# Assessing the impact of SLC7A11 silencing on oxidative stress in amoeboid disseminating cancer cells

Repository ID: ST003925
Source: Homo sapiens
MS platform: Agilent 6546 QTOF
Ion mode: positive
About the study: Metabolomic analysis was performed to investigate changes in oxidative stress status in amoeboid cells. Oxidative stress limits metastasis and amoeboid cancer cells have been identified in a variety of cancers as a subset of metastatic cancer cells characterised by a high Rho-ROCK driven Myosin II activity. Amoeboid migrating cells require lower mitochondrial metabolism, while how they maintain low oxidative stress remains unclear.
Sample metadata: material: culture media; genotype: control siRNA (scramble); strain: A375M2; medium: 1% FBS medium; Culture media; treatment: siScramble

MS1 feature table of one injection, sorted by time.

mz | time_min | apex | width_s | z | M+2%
465.047 | 3.54 | 9.9e3 | 6 | - | -
357.248 | 3.54 | 9.3e3 | 5 | - | -
508.000 | 3.54 | 8.8e3 | 8 | - | -
509.006 | 3.54 | 7.1e3 | 4 | - | -
147.075 | 3.54 | 6.5e3 | 6 | - | -
298.051 | 3.56 | 3.8e4 | 5 | - | -
130.049 | 3.56 | 2.8e4 | 7 | - | -
352.061 | 3.56 | 1.8e4 | 5 | - | -
264.053 | 3.56 | 1.2e4 | 7 | 1 | -
465.041 | 3.56 | 9.2e3 | 7 | - | -
335.093 | 3.56 | 8.4e3 | 7 | - | -
177.032 | 3.56 | 7.8e3 | 5 | - | -
276.117 | 3.56 | 7.5e3 | 5 | - | -
133.096 | 3.56 | 6.9e3 | 6 | - | -
324.114 | 3.56 | 6.3e3 | 5 | - | -
304.045 | 3.56 | 6.3e3 | 6 | - | -
543.129 | 3.56 | 6.1e3 | 5 | - | -
156.076 | 3.57 | 3.6e4 | 5 | - | -
689.208 | 3.57 | 3.2e4 | 5 | 1 | -
171.075 | 3.57 | 2.4e4 | 5 | - | -
148.132 | 3.57 | 1.5e4 | 4 | - | -
123.055 | 3.57 | 1.4e4 | 6 | - | -
125.070 | 3.57 | 1.2e4 | 4 | - | -
189.072 | 3.57 | 9.8e3 | 5 | - | -
197.127 | 3.57 | 9.0e3 | 5 | - | -
114.091 | 3.57 | 7.6e3 | 4 | - | -
1175.360 | 3.57 | 7.5e3 | 4 | 1 | -
174.112 | 3.57 | 6.3e3 | 4 | - | -
228.096 | 3.57 | 6.3e3 | 4 | - | -
851.259 | 3.57 | 6.1e3 | 4 | - | -
172.107 | 3.57 | 5.9e3 | 4 | - | -
231.042 | 3.57 | 5.7e3 | 4 | - | -
189.085 | 3.57 | 5.4e3 | 5 | - | -
328.269 | 3.59 | 3.0e4 | 6 | 1 | -
352.159 | 3.59 | 2.1e4 | 5 | - | -
132.065 | 3.59 | 2.0e4 | 5 | - | -
123.078 | 3.59 | 1.4e4 | 4 | - | -
254.185 | 3.59 | 1.1e4 | 5 | - | -
143.081 | 3.59 | 1.1e4 | 14 | - | -
155.080 | 3.59 | 1.1e4 | 12 | - | -
244.164 | 3.59 | 1.0e4 | 4 | - | -
136.075 | 3.59 | 1.0e4 | 4 | - | -
102.054 | 3.59 | 9.9e3 | 7 | - | -
128.070 | 3.59 | 9.8e3 | 5 | - | -
156.101 | 3.59 | 9.7e3 | 13 | - | -
101.059 | 3.59 | 9.7e3 | 4 | - | -
523.995 | 3.59 | 9.5e3 | 8 | - | -
127.122 | 3.59 | 9.5e3 | 4 | - | -
197.088 | 3.59 | 9.4e3 | 5 | - | -
249.120 | 3.59 | 9.0e3 | 4 | - | -
277.114 | 3.59 | 8.6e3 | 5 | - | -
817.128 | 3.59 | 8.6e3 | 5 | 1 | -
795.145 | 3.59 | 8.3e3 | 5 | - | -
1013.309 | 3.59 | 8.2e3 | 5 | - | -
154.085 | 3.59 | 7.5e3 | 4 | - | -
314.082 | 3.59 | 7.0e3 | 4 | - | -
266.073 | 3.59 | 6.9e3 | 4 | - | -
129.138 | 3.59 | 6.9e3 | 6 | - | -
277.088 | 3.59 | 6.5e3 | 5 | - | -
565.294 | 3.59 | 6.4e3 | 3 | - | -
127.086 | 3.59 | 6.0e3 | 5 | - | -
178.085 | 3.59 | 5.9e3 | 5 | - | -
839.108 | 3.59 | 5.7e3 | 9 | - | -
138.090 | 3.59 | 5.6e3 | 9 | - | -
281.123 | 3.61 | 3.3e4 | 7 | 1 | -
126.065 | 3.61 | 2.4e4 | 5 | - | -
370.152 | 3.61 | 1.9e4 | 5 | 1 | -
310.113 | 3.61 | 1.7e4 | 11 | 1 | -
567.958 | 3.61 | 1.6e4 | 9 | 1 | -
126.091 | 3.61 | 1.5e4 | 4 | - | -
286.175 | 3.61 | 1.4e4 | 6 | 1 | -
267.057 | 3.61 | 1.4e4 | 5 | - | -
545.976 | 3.61 | 1.3e4 | 7 | 1 | -
203.138 | 3.61 | 1.2e4 | 5 | - | -
237.133 | 3.61 | 1.1e4 | 5 | - | -
583.924 | 3.61 | 9.3e3 | 8 | - | -
351.157 | 3.61 | 8.6e3 | 5 | - | -
158.960 | 3.61 | 8.1e3 | 12 | - | -
374.141 | 3.61 | 8.0e3 | 6 | - | -
713.309 | 3.61 | 7.2e3 | 6 | 1 | -
561.941 | 3.61 | 6.4e3 | 7 | - | -
250.079 | 3.61 | 6.0e3 | 5 | - | -
288.201 | 3.62 | 2.1e4 | 4 | - | -
122.059 | 3.62 | 1.4e4 | 5 | - | -
589.940 | 3.62 | 1.1e4 | 10 | - | -
105.000 | 3.62 | 6.6e3 | 12 | - | -
145.049 | 3.64 | 3.0e4 | 6 | 1 | -
235.118 | 3.64 | 1.7e4 | 7 | - | -
613.155 | 3.64 | 8.8e3 | 5 | - | -
181.106 | 3.64 | 8.3e3 | 9 | - | -
247.139 | 3.64 | 6.9e3 | 6 | - | -
374.081 | 3.64 | 6.9e3 | 10 | - | -
635.137 | 3.64 | 6.7e3 | 5 | - | -
110.096 | 3.66 | 6.7e3 | 14 | - | -
434.211 | 3.66 | 6.7e3 | 11 | - | -
523.111 | 3.66 | 5.6e3 | 9 | - | -
302.106 | 3.66 | 5.4e3 | 12 | - | -
254.148 | 3.67 | 1.6e4 | 10 | - | -
609.256 | 3.67 | 8.0e3 | 9 | 1 | -
280.125 | 3.67 | 7.8e3 | 12 | - | -
